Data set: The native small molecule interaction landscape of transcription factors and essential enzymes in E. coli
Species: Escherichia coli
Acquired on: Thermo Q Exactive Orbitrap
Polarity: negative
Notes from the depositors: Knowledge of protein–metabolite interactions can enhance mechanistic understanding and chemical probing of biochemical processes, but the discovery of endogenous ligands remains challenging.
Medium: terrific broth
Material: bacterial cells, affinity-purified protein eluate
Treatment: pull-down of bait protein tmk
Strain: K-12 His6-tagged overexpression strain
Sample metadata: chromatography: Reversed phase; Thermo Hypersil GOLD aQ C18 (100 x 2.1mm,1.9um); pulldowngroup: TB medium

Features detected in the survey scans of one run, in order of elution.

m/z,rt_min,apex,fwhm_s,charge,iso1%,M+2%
194.939,5.05,3.9e4,288,-,-,-
341.160,5.05,2.2e4,29,-,-,-
297.170,5.05,1.8e4,32,-,-,-
186.084,5.05,1.5e4,33,-,-,-
389.181,5.05,1.4e4,23,-,-,-
137.096,5.07,1.5e4,38,-,-,-
355.176,5.07,1.5e4,14,-,-,-
174.949,5.09,1.7e4,11,-,-,-
155.030,5.11,3.4e4,9,-,-,-
271.191,5.11,2.9e4,11,-,-,-
150.063,5.11,1.7e4,8,-,-,-
269.077,5.13,1.5e4,46,-,-,-
293.175,5.13,1.4e4,8,-,-,-
259.155,5.13,1.3e4,6,-,-,-
221.066,5.17,1.6e4,20,-,-,-
181.013,5.17,1.5e4,13,-,-,-
158.089,5.19,2.3e4,267,-,-,-
256.155,5.19,2.0e4,5,-,-,-
117.045,5.19,1.5e4,50,-,-,-
311.150,5.19,1.5e4,14,-,-,-
176.935,5.22,4.6e4,17,-,-,-
118.997,5.22,3.5e4,59,-,-,-
171.977,5.22,3.1e4,201,-,-,-
166.983,5.22,3.1e4,188,-,-,-
193.035,5.22,2.4e4,124,-,-,-
172.974,5.22,2.3e4,179,-,-,-
131.053,5.22,2.1e4,248,-,-,-
315.181,5.22,2.1e4,74,-,-,-
230.945,5.22,2.0e4,66,-,-,-
387.202,5.22,2.0e4,69,-,-,-
144.073,5.22,2.0e4,229,-,-,-
166.992,5.22,1.9e4,8,-,-,-
327.145,5.22,1.5e4,14,-,-,-
233.066,5.22,1.4e4,10,-,-,-
135.080,5.22,1.3e4,6,-,-,-
270.215,5.22,1.3e4,13,-,-,-
294.831,5.24,3.6e4,11,-,-,-
195.050,5.24,2.4e4,54,-,-,-
218.851,5.24,2.3e4,22,-,-,-
249.097,5.24,1.9e4,66,-,-,-
359.171,5.24,1.8e4,15,-,-,-
204.087,5.24,1.6e4,19,-,-,-
371.171,5.24,1.5e4,14,-,-,-
214.858,5.26,3.8e4,20,-,-,-
180.841,5.26,3.6e4,22,-,-,-
112.998,5.26,3.4e4,337,-,-,-
196.894,5.26,2.9e4,13,-,-,-
401.327,5.26,2.5e4,310,-,-,-
177.055,5.26,2.0e4,188,-,-,-
281.139,5.26,1.8e4,38,-,-,-
217.853,5.28,8.1e4,22,-,-,-
256.846,5.28,5.3e4,20,-,-,-
343.176,5.28,1.7e4,27,-,-,-
195.138,5.28,1.7e4,74,-,-,-
187.115,5.28,1.5e4,54,-,-,-
271.082,5.28,1.4e4,15,-,-,-
340.794,5.30,2.0e4,25,-,-,-
351.860,5.32,2.3e4,18,-,-,-
127.014,5.32,1.7e4,229,-,-,-
154.964,5.32,1.4e4,24,-,-,-
240.087,5.34,5.1e4,18,-,-,-
197.902,5.34,2.4e4,76,-,-,-
162.913,5.34,1.7e4,14,-,-,-
337.796,5.34,1.6e4,18,-,-,-
119.052,5.36,9.5e4,111,-,-,-
156.920,5.36,5.5e4,74,-,-,-
290.893,5.36,3.4e4,37,-,-,-
338.795,5.36,1.8e4,15,-,-,-
207.102,5.36,1.7e4,32,-,-,-
257.239,5.36,1.7e4,210,-,-,-
205.035,5.36,1.6e4,10,-,-,-
219.050,5.36,1.6e4,41,-,-,-
255.160,5.38,2.1e4,116,-,-,-
167.107,5.38,2.0e4,28,-,-,-
278.828,5.38,1.9e4,18,-,-,-
157.013,5.38,1.6e4,25,-,-,-
149.096,5.38,1.3e4,14,-,-,-
196.909,5.43,7.0e4,112,-,-,-
144.102,5.43,1.9e4,11,-,-,-
165.058,5.43,1.5e4,9,-,-,-
168.056,5.43,1.5e4,14,-,-,-
300.810,5.45,2.1e4,23,-,-,-
109.039,5.47,1.6e4,11,-,-,-
223.097,5.49,1.9e4,38,-,-,-
162.981,5.49,1.8e4,27,-,-,-
285.207,5.51,2.2e4,10,-,-,-
189.127,5.51,1.8e4,22,-,-,-
194.988,5.51,1.5e4,16,-,-,-
311.186,5.53,1.1e5,8,-,-,-
178.902,5.53,8.5e4,56,-,-,-
253.217,5.53,3.4e4,325,-,-,-
239.059,5.53,1.9e4,28,-,-,-
179.074,5.55,1.0e5,8,-,-,-
215.164,5.55,5.5e4,8,-,-,-
166.043,5.58,4.9e4,108,-,-,-
138.909,5.58,2.1e4,61,-,-,-
237.134,5.58,1.5e4,23,-,-,-
144.073,5.58,1.5e4,10,-,-,-
271.082,5.60,1.8e4,11,-,-,-
144.054,5.60,1.7e4,14,-,-,-
307.139,5.60,1.7e4,11,-,-,-
269.077,5.60,1.7e4,27,-,-,-
341.196,5.60,1.7e4,9,-,-,-
137.096,5.60,1.6e4,19,-,-,-
268.924,5.62,9.2e4,48,-,-,-
244.874,5.62,5.5e4,51,-,-,-
150.008,5.62,2.6e4,91,-,-,-
241.870,5.62,2.2e4,46,-,-,-
257.239,5.62,1.6e4,24,-,-,-
249.098,5.62,1.5e4,15,-,-,-
212.092,5.62,1.5e4,10,-,-,-
201.149,5.62,1.4e4,11,-,-,-
277.144,5.64,7.7e4,6,-,-,-
201.039,5.64,1.9e4,82,-,-,-
167.037,5.66,7.2e4,100,-,-,-
127.013,5.66,1.4e4,13,-,-,-
218.895,5.68,1.6e4,19,-,-,-
324.859,5.68,1.6e4,10,-,-,-
150.063,5.68,1.5e4,30,-,-,-
188.938,5.70,6.1e4,39,-,-,-
350.838,5.70,1.7e4,32,-,-,-
327.254,5.72,2.1e4,9,-,-,-
330.308,5.72,1.7e4,53,-,-,-
145.068,5.72,1.5e4,27,-,-,-
135.080,5.72,1.5e4,13,-,-,-
134.046,5.72,1.5e4,9,-,-,-
299.186,5.74,2.8e4,42,-,-,-
140.977,5.74,2.6e4,38,-,-,-
456.803,5.74,1.9e4,23,-,-,-
221.117,5.74,1.6e4,20,-,-,-
209.118,5.74,1.5e4,25,-,-,-
244.985,5.77,1.1e5,17,-,-,-
180.988,5.77,7.3e4,19,-,-,-
390.831,5.77,2.5e4,31,-,-,-
311.150,5.77,1.6e4,14,-,-,-
275.150,5.77,1.6e4,20,-,-,-
197.044,5.77,1.4e4,14,-,-,-
228.160,5.77,1.3e4,10,-,-,-
160.083,5.79,4.3e4,18,-,-,-
161.063,5.79,3.4e4,34,-,-,-
190.954,5.79,2.7e4,34,-,-,-
162.981,5.79,1.9e4,14,-,-,-
389.181,5.79,1.6e4,17,-,-,-
296.919,5.79,1.5e4,13,-,-,-
294.903,5.81,3.4e4,31,-,-,-
163.078,5.81,2.4e4,51,-,-,-
440.860,5.81,2.3e4,22,-,-,-
269.175,5.81,1.7e4,53,-,-,-
187.115,5.81,1.5e4,11,-,-,-
256.926,5.83,1.8e4,24,-,-,-
207.102,5.83,1.5e4,6,-,-,-
184.967,5.85,4.1e4,44,-,-,-
315.181,5.85,1.9e4,18,-,-,-
233.066,5.85,1.6e4,17,-,-,-
227.986,5.85,1.4e4,11,-,-,-
190.980,5.85,1.3e4,22,-,-,-
334.896,5.87,6.5e4,31,-,-,-
122.966,5.87,6.0e4,43,-,-,-
400.867,5.87,4.9e4,27,-,-,-
284.867,5.87,4.4e4,46,-,-,-
147.080,5.87,2.5e4,22,-,-,-
166.956,5.87,2.2e4,37,-,-,-
341.197,5.89,1.8e4,11,-,-,-
144.974,5.94,1.8e4,33,-,-,-
233.190,5.94,1.6e4,17,-,-,-
221.066,5.96,1.7e4,9,-,-,-
170.035,5.96,1.5e4,13,-,-,-
245.139,5.96,1.5e4,11,-,-,-
125.899,5.98,1.1e5,13,-,-,-
237.113,5.98,4.4e4,10,-,-,-
210.040,5.98,1.9e4,61,-,-,-
226.108,5.98,1.8e4,15,-,-,-
174.954,6.00,6.3e4,256,-,-,-
271.191,6.02,5.5e4,10,-,-,-
271.155,6.02,1.9e4,17,-,-,-
227.056,6.02,1.4e4,13,-,-,-
175.086,6.04,3.5e4,13,-,-,-
216.829,6.04,2.4e4,41,-,-,-
165.003,6.04,2.4e4,187,-,-,-
210.113,6.04,1.7e4,17,-,-,-
173.956,6.06,1.2e5,216,-,-,-
155.946,6.06,6.2e4,208,-,-,-
153.966,6.06,2.3e4,186,-,-,-
269.077,6.06,2.1e4,24,-,-,-
193.034,6.06,2.1e4,46,-,-,-
249.098,6.06,2.0e4,15,-,-,-
154.964,6.06,1.6e4,5,-,-,-
130.991,6.11,1.8e4,10,-,-,-
193.086,6.13,2.4e4,281,-,-,-
166.992,6.15,6.2e4,10,-,-,-
242.103,6.15,1.8e4,14,-,-,-
281.139,6.15,1.7e4,5,-,-,-
207.050,6.17,2.6e4,139,-,-,-
209.117,6.17,2.0e4,25,-,-,-
230.945,6.17,1.9e4,24,-,-,-
157.068,6.17,1.8e4,9,-,-,-
135.029,6.19,5.9e4,210,-,-,-
270.207,6.19,5.8e4,5,-,-,-
195.050,6.19,2.1e4,43,-,-,-
235.953,6.21,8.0e4,42,-,-,-
